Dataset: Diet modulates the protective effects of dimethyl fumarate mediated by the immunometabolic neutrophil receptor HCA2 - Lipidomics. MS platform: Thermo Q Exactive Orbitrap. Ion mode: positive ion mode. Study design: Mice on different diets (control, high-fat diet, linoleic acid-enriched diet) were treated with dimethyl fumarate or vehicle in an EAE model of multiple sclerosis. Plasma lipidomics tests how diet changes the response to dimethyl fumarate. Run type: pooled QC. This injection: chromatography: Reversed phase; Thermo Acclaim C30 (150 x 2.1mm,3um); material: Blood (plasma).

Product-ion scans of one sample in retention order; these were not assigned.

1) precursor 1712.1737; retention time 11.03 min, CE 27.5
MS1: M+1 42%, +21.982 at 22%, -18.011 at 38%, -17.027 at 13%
130.3300;0.04 146.9824;0.32 146.9910;0.05 169.9387;0.04 297.4578;0.05 306.6653;0.06 402.0609;0.06 484.3045;0.07 507.9291;0.07 508.0481;0.07 627.5393;0.11 628.5428;0.09 629.5447;0.07 649.5174;1.00 650.5224;0.82 651.5280;0.26 773.5121;0.38 774.5134;0.31 775.5141;0.08 832.5881;0.29 833.5904;0.29 834.5945;0.17 1118.7202;0.07

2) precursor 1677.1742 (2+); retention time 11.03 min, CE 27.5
247.6435;0.04 305.7919;0.03 599.5015;0.05 627.5394;0.07 649.5194;1.00 650.5213;0.36 651.5280;0.08 773.5124;0.57 774.5126;0.17 789.0715;0.05 832.5868;0.63 833.5855;0.25 834.5976;0.06 892.5818;0.05 2173.1057;0.06

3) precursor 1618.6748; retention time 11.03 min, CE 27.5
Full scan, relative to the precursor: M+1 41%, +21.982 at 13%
146.9823;0.51 184.0738;0.06 198.0898;0.04 314.7509;0.03 341.3048;0.04 388.1173;0.03 401.1212;0.03 435.6685;0.04 489.2409;0.05 494.4324;0.03 508.0382;0.04 508.1031;0.06 599.5048;0.10 603.5377;0.13 625.5206;0.38 627.5354;0.09 649.5187;1.00 650.5237;0.20 651.5310;0.04 723.5005;0.04 749.5164;0.24 773.5142;0.35 774.5209;0.08 775.5167;0.05 782.5760;0.06 808.5793;0.19 832.5870;0.27 833.5892;0.09

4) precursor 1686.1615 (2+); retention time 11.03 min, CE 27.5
231.9524;0.10 460.3058;0.12 625.5188;0.22 649.5212;1.00 650.5227;0.40 749.5214;0.17 773.5119;0.63 774.5162;0.22 782.5670;0.15 797.2360;0.14 808.5854;0.26 832.5854;0.96 833.5858;0.27 2155.7263;0.16

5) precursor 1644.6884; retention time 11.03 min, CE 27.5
146.9822;0.40 184.0741;0.21 198.0894;0.07 341.3067;0.06 342.3083;0.03 489.2396;0.04 627.5377;0.08 628.5422;0.07 629.5453;0.06 649.5185;0.80 650.5222;1.00 651.5261;0.52 652.5399;0.03 773.5135;0.26 774.5150;0.39 775.5223;0.24 832.5848;0.15 833.5892;0.26 834.5962;0.15

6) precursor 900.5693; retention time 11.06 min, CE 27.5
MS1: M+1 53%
86.0966;0.27 146.9822;0.44 341.3056;0.05 489.2379;0.04 627.5362;0.10 649.5184;1.00 773.5114;0.30 832.5858;0.14

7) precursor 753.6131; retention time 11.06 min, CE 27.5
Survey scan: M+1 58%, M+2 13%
184.0739;1.00

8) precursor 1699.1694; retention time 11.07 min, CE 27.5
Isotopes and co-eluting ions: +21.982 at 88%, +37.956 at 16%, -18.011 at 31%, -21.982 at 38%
146.9816;0.22 178.8369;0.04 184.0738;1.00 190.9637;0.04 215.8035;0.04 217.9052;0.04 274.9776;0.05 297.6681;0.04 330.5605;0.05 402.2898;0.06 603.5410;0.08 625.5190;0.21 626.5210;0.07 627.5145;0.06 649.5219;0.19 650.5214;0.10 749.5174;0.09 773.5140;0.07 808.5840;0.08 832.5800;0.10

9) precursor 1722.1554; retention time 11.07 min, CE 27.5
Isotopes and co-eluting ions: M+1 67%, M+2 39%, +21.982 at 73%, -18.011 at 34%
129.8408;0.08 131.8781;0.08 146.9819;0.42 148.4265;0.09 161.0430;0.08 189.4560;0.09 196.2316;0.12 383.7094;0.11 440.7035;0.11 556.2739;0.14 625.5211;0.21 644.7657;0.16 649.5187;1.00 650.5242;0.51 680.4498;0.14 773.5156;0.34 774.5162;0.22 775.8524;0.15 808.5877;0.22 832.5856;0.22

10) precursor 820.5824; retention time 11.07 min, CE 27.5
86.0967;0.06 184.0739;1.00

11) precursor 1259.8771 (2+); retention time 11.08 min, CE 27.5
175.5272;0.06 192.6295;0.05 198.0887;0.05 359.9195;0.08 536.6365;0.07 598.4113;0.08 600.1967;0.07 616.8536;0.09 625.5178;0.38 626.5144;0.09 649.5193;1.00 650.5206;0.21 749.5160;0.34 773.5125;0.38 774.5170;0.16 808.5838;0.31 809.5859;0.10 832.5876;0.56 833.5924;0.21 2096.2332;0.10

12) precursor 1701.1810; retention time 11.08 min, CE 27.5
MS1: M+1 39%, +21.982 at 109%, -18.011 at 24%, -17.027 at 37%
124.3099;0.04 125.0002;0.06 131.7681;0.04 132.5369;0.05 133.1363;0.04 135.0839;0.05 146.9816;0.16 184.0740;1.00 185.0768;0.13 195.7186;0.06 220.5780;0.06 392.4250;0.08 429.6677;0.08 446.1874;0.07 625.5117;0.17 626.5159;0.13 649.5198;0.19 661.1475;0.07 665.4171;0.09 760.5330;0.08 832.5846;0.10 1087.7935;0.08 1375.9211;0.10 1642.3759;0.10

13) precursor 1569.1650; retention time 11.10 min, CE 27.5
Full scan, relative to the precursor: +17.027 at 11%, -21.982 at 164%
132.3815;0.09 146.9821;1.00 184.0739;0.80 192.9982;0.12 198.0891;0.11 202.1815;0.10 203.9023;0.09 231.3919;0.09 260.7847;0.10 262.5368;0.10 344.0642;0.11 484.8853;0.12 508.5582;0.15 577.5257;0.14 578.5324;0.15 599.5052;0.62 600.5096;0.28 625.5226;0.51 626.5242;0.31 723.4967;0.31 724.4932;0.22 749.5177;0.20 750.5202;0.19 782.5769;0.31 808.5928;0.24 809.5917;0.34 833.6050;0.14 909.8854;0.15

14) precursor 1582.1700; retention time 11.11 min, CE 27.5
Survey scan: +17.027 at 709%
131.5783;0.06 146.9819;0.66 182.0163;0.08 184.0736;0.78 210.4055;0.08 357.8130;0.13 444.1553;0.11 603.5400;0.18 625.5184;1.00 626.5248;0.21 749.5139;0.35 782.5698;0.16 808.5941;0.30 809.5912;0.28 1099.4004;0.13 1453.8795;0.15

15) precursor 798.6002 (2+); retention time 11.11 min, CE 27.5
125.0000;0.03 184.0739;1.00 185.0768;0.05

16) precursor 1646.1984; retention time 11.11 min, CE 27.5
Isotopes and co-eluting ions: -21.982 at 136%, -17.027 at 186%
114.3799;0.05 146.9818;0.30 161.4747;0.06 184.0738;1.00 189.6419;0.07 386.6406;0.09 551.7841;0.10 561.9036;0.11 607.6465;0.12 625.5207;0.34 626.5240;0.16 749.5109;0.16 808.5872;0.21 1468.9742;0.13

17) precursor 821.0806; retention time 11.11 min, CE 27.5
86.0967;0.06 91.9482;0.05 91.9547;0.05 184.0740;1.00

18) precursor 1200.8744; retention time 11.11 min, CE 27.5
86.0967;0.23 91.9511;0.31 100.1150;0.13 132.0153;0.10 146.9824;1.00 603.5354;0.14 625.5146;0.76 649.5146;0.15 749.5079;0.33 808.5740;0.30

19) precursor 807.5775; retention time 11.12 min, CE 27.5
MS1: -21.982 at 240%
86.0969;0.19 91.9489;0.23 91.9551;0.15 108.0451;0.08 117.9669;0.10 146.9823;0.37 174.0251;0.08 184.0739;1.00 185.0772;0.18 191.2249;0.08 377.9821;0.10 381.9267;0.09 461.2737;0.09 494.3585;0.10 625.5190;0.25

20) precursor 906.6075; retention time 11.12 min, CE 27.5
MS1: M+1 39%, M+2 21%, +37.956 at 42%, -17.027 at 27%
91.9484;1.00 91.9549;0.97 424.3106;0.25 522.6963;0.26 571.5826;0.31

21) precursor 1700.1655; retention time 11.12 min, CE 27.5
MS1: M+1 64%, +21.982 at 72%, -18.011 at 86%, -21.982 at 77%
139.8790;0.10 144.2045;0.11 146.9818;0.35 184.0735;1.00 207.5624;0.12 221.1508;0.17 271.0476;0.17 298.9177;0.16 625.5182;0.23 626.5244;0.25 650.0065;0.18 808.5820;0.28 1637.2883;0.23

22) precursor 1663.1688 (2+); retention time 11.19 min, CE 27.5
318.5959;0.03 508.5267;0.04 524.3133;0.04 603.5431;0.14 625.5187;0.68 626.5217;0.28 749.5118;0.62 750.5168;0.29 800.6254;0.03 808.5858;1.00 809.5891;0.48 810.5926;0.06 1594.1719;0.04 1595.1846;0.10 1605.0765;0.04 2009.5253;0.04 3084.7949;0.05

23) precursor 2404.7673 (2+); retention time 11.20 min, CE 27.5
331.0164;0.04 484.9140;0.04 603.5396;0.13 625.5182;0.46 626.5244;0.15 649.5213;0.05 689.3232;0.04 749.5089;0.41 750.5142;0.16 773.5179;0.10 808.5861;1.00 809.5874;0.48 810.5948;0.08 832.5837;0.16 930.4620;0.04 1400.6532;0.04 1594.1986;0.05 1595.2048;0.07 1825.9092;0.05 3271.1860;0.05 3512.3708;0.06

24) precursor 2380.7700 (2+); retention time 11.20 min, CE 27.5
603.5364;0.11 625.5183;0.53 626.5213;0.12 749.5115;0.53 750.5144;0.11 800.6186;0.04 808.5845;1.00 809.5880;0.24 1594.1792;0.11 1595.1787;0.05

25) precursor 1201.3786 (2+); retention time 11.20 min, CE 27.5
465.2411;0.04 603.5365;0.26 604.5396;0.07 625.5183;1.00 626.5221;0.27 749.5115;0.72 750.5148;0.19 808.5850;0.78 809.5880;0.25

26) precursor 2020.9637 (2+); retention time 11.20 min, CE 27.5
603.5369;0.12 625.5179;0.60 626.5219;0.17 749.5114;0.53 750.5168;0.16 800.6225;0.04 808.5849;1.00 809.5878;0.28 1594.1697;0.11 1595.2080;0.06

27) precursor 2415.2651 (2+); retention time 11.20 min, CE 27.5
508.4961;0.03 603.5385;0.13 604.5378;0.04 625.5186;0.64 626.5200;0.17 627.5303;0.04 702.1166;0.04 749.5115;0.58 750.5176;0.20 800.6175;0.07 808.5843;1.00 809.5899;0.43 810.5933;0.10 1594.1715;0.14 1595.1613;0.09 1599.1809;0.04 1746.7433;0.04 3146.9099;0.04

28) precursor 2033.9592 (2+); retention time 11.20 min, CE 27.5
359.4690;0.05 452.1170;0.06 479.6754;0.06 510.2364;0.09 533.8774;0.06 589.2384;0.07 603.5372;0.15 625.5176;0.68 626.5226;0.19 649.5211;0.17 749.5116;0.69 750.5134;0.12 773.5140;0.15 808.5856;1.00 809.5859;0.35 832.5900;0.30 833.5934;0.09 1193.8676;0.06 1594.1991;0.12 1638.0789;0.09 2694.9482;0.10 3203.3960;0.09

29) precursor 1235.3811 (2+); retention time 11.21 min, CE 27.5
188.2571;0.04 199.9349;0.04 234.3907;0.04 310.2820;0.05 428.5415;0.05 438.1710;0.05 532.6008;0.06 603.5400;0.23 625.5189;0.78 749.5131;0.75 808.5861;1.00 1368.2460;0.06 2442.6121;0.07 2443.3911;0.07

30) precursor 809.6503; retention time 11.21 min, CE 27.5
81.0701;0.04 86.0967;0.32 87.1000;0.04 91.9532;0.07 95.0860;0.04 146.9822;1.00 147.9856;0.05 184.0739;0.21 604.5395;0.18 625.5162;0.08 626.5220;0.46 750.5146;0.10

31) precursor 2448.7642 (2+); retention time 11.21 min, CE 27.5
390.4329;0.05 456.1672;0.05 514.9485;0.05 580.1404;0.06 603.5430;0.08 625.5156;0.58 626.5231;0.13 749.5117;0.45 750.5270;0.14 808.5834;1.00 808.7172;0.10 809.5935;0.22 835.6487;0.07 920.2690;0.08 1100.8710;0.07 1594.1627;0.10 1595.1923;0.10 1802.0242;0.07 3632.1887;0.09 4170.1865;0.09 4194.7480;0.07

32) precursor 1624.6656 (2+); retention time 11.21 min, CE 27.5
283.4650;0.07 308.4718;0.07 483.8955;0.08 492.2208;0.08 545.3527;0.09 587.2273;0.09 603.5353;0.17 604.5470;0.10 625.5167;0.72 626.5263;0.28 749.5082;0.62 750.5156;0.25 756.2099;0.10 808.5836;1.00 809.5887;0.48 810.5981;0.09 975.8802;0.09

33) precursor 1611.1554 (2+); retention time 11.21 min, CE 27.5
255.5835;0.43 542.6276;0.55 588.0433;0.53 603.5303;0.53 625.5170;0.60 749.5140;0.91 765.4926;1.00 765.8117;0.57 808.5826;0.76 824.5691;0.87 825.5649;0.67 1604.6400;0.70

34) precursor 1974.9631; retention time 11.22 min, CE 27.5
143.9285;0.04 146.9823;0.53 184.0738;0.35 196.6360;0.07 198.0895;0.10 223.9280;0.07 306.2986;0.06 325.2155;0.07 336.7555;0.06 599.5049;0.19 603.5339;0.22 604.5391;0.12 625.5178;1.00 626.5244;0.25 749.5107;0.51 750.5186;0.10 808.5822;0.57 809.5934;0.16 1224.9535;0.09

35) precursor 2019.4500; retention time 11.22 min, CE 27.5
142.1413;0.06 144.4076;0.05 146.9824;0.60 184.0733;0.29 186.6847;0.07 198.0894;0.20 253.8140;0.07 288.4511;0.08 365.6798;0.10 506.3628;0.12 603.5363;0.21 604.5417;0.15 625.5175;1.00 626.5222;0.52 627.5240;0.22 749.5110;0.63 750.5167;0.30 751.8243;0.11 808.5821;0.55 809.5822;0.43 824.5532;0.12 870.5602;0.20

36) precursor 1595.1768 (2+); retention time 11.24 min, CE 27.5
465.2369;0.03 603.5365;0.22 604.5410;0.09 625.5186;0.99 626.5217;0.46 749.5117;0.73 750.5148;0.39 808.5849;1.00 809.5881;0.60 810.5909;0.03 1595.1930;0.03

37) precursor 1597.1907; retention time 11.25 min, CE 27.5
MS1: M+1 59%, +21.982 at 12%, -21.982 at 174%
125.0002;0.03 146.9822;0.17 184.0740;1.00 185.0772;0.05 198.0895;0.04 603.5376;0.04 604.5406;0.04 625.5181;0.14 626.5215;0.17 627.5256;0.11 628.5264;0.03 749.5129;0.06 750.5164;0.10 751.5181;0.06 808.5884;0.05 809.5871;0.09 810.5914;0.07 811.5950;0.04

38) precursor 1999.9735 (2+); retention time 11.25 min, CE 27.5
603.5408;0.13 625.5184;0.70 626.5222;0.18 649.5189;0.22 650.5288;0.05 749.5109;0.62 750.5153;0.21 773.5138;0.13 808.5850;1.00 809.5901;0.30 810.5864;0.05 832.5864;0.23 833.5928;0.06 1594.1862;0.07 1595.1754;0.05 1618.1837;0.04

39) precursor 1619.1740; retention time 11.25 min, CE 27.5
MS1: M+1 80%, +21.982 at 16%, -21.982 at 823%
132.8919;0.06 144.3488;0.07 146.9821;1.00 184.0733;0.14 197.3982;0.08 198.0893;0.15 333.6498;0.10 603.5385;0.17 625.5178;0.84 626.5272;0.61 649.5206;0.95 650.5249;0.57 651.5351;0.15 749.5118;0.52 750.5169;0.35 773.5179;0.39 774.5220;0.30 808.5876;0.32 809.5919;0.38 832.5916;0.32 833.5895;0.13 850.8903;0.13

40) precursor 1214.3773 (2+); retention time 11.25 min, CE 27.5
183.1661;0.06 190.7838;0.05 198.0898;0.06 249.3669;0.05 292.9215;0.05 317.1402;0.06 330.7936;0.05 603.5402;0.21 625.5185;1.00 626.5233;0.38 627.5318;0.07 649.5180;0.47 650.5234;0.28 651.5319;0.12 658.6107;0.07 749.5088;0.50 750.5137;0.25 773.5137;0.18 774.5137;0.14 808.5844;0.69 809.5952;0.31 810.6003;0.10 832.5912;0.20 834.5912;0.13 1168.7930;0.07 1300.0005;0.08

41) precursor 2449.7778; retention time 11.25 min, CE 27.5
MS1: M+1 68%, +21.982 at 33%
181.3606;0.05 198.0892;0.13 267.4266;0.05 355.4377;0.06 527.6280;0.06 569.1409;0.08 603.5397;0.22 625.5171;0.92 626.5256;0.40 663.2624;0.08 749.5105;0.61 750.5173;0.31 751.5271;0.09 753.1209;0.07 799.7441;0.08 808.5861;1.00 809.5857;0.43 1757.3704;0.08

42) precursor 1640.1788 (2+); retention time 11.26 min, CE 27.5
292.1431;0.17 346.5500;0.16 357.5435;0.15 461.9726;0.16 625.5195;0.92 626.5249;0.29 749.5145;0.50 808.5842;1.00 809.5889;0.24 937.8539;0.18 1229.7144;0.18 1628.0153;0.20 2608.8601;0.26

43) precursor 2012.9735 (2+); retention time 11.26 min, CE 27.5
434.4639;0.12 469.7449;0.10 475.1784;0.11 589.7611;0.12 625.5152;0.71 626.5258;0.31 649.5225;0.17 749.5078;0.63 750.5139;0.26 808.5895;1.00 809.5857;0.36 1410.3865;0.17 1469.0726;0.17 1482.7372;0.17 1633.0734;0.15 3268.1606;0.16 3612.6392;0.17 3745.6201;0.21

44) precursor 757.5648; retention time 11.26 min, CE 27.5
91.9496;0.41 184.0733;1.00 536.8473;0.13 584.6183;0.13 657.4028;0.14

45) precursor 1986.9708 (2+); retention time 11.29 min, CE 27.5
603.5363;0.15 604.5405;0.04 625.5182;0.69 626.5219;0.20 749.5116;0.59 750.5146;0.16 800.6155;0.03 808.5849;1.00 809.5881;0.29 810.5924;0.03 1594.1863;0.07 1595.1876;0.04

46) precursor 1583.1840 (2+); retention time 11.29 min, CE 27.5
465.2410;0.04 502.3293;0.21 503.3369;0.06 506.3630;0.10 507.3657;0.03 603.5345;0.23 604.5402;0.10 625.5184;0.82 626.5242;0.34 749.5115;0.64 750.5143;0.24 751.5228;0.04 786.6022;0.50 787.6085;0.18 808.5836;1.00 809.5895;0.47 810.5946;0.08 1190.8875;0.10 1191.3761;0.06 1527.5468;0.03 1572.1733;0.06 1573.2144;0.05 1825.8351;0.04

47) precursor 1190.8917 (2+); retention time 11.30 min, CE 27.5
184.0739;1.00 400.8896;0.03 603.5385;0.08 625.5165;0.27 626.5210;0.10 749.5124;0.22 750.5176;0.08 759.6755;0.04 786.6017;0.07 787.6033;0.05 808.5931;0.23 809.5937;0.08 1594.5370;0.04 1791.4150;0.04

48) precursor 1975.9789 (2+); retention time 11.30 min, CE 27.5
603.5357;0.12 604.5408;0.05 625.5188;0.55 626.5229;0.16 627.5263;0.03 648.0253;0.03 749.5131;0.56 750.5128;0.16 786.6042;0.32 787.6102;0.08 800.6199;0.05 808.5840;1.00 809.5933;0.29 810.5950;0.06 1265.4846;0.03 1302.5442;0.03 1572.1769;0.05 1573.1771;0.05 1594.1876;0.09 2221.6382;0.04 2379.2024;0.04

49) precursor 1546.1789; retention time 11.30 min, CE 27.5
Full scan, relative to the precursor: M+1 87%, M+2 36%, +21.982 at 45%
124.9997;0.03 184.0739;1.00 760.5873;0.04

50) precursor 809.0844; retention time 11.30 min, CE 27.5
81.0703;0.04 86.0967;0.32 91.9478;0.07 91.9544;0.12 95.0859;0.04 109.1017;0.03 146.9822;1.00 465.2369;0.04 603.5374;0.18 625.5191;0.46 626.5183;0.05 749.5062;0.08

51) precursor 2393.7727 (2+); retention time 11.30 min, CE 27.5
352.2733;0.05 508.3912;0.10 603.5370;0.13 625.5212;0.56 626.5246;0.24 649.5242;0.13 650.5317;0.10 749.5132;0.60 750.5154;0.16 773.5145;0.11 808.5854;1.00 809.5889;0.43 810.5939;0.11 832.5886;0.18 1220.3213;0.08 1323.9326;0.08 1597.7579;0.09 2224.7151;0.09 2822.8125;0.08
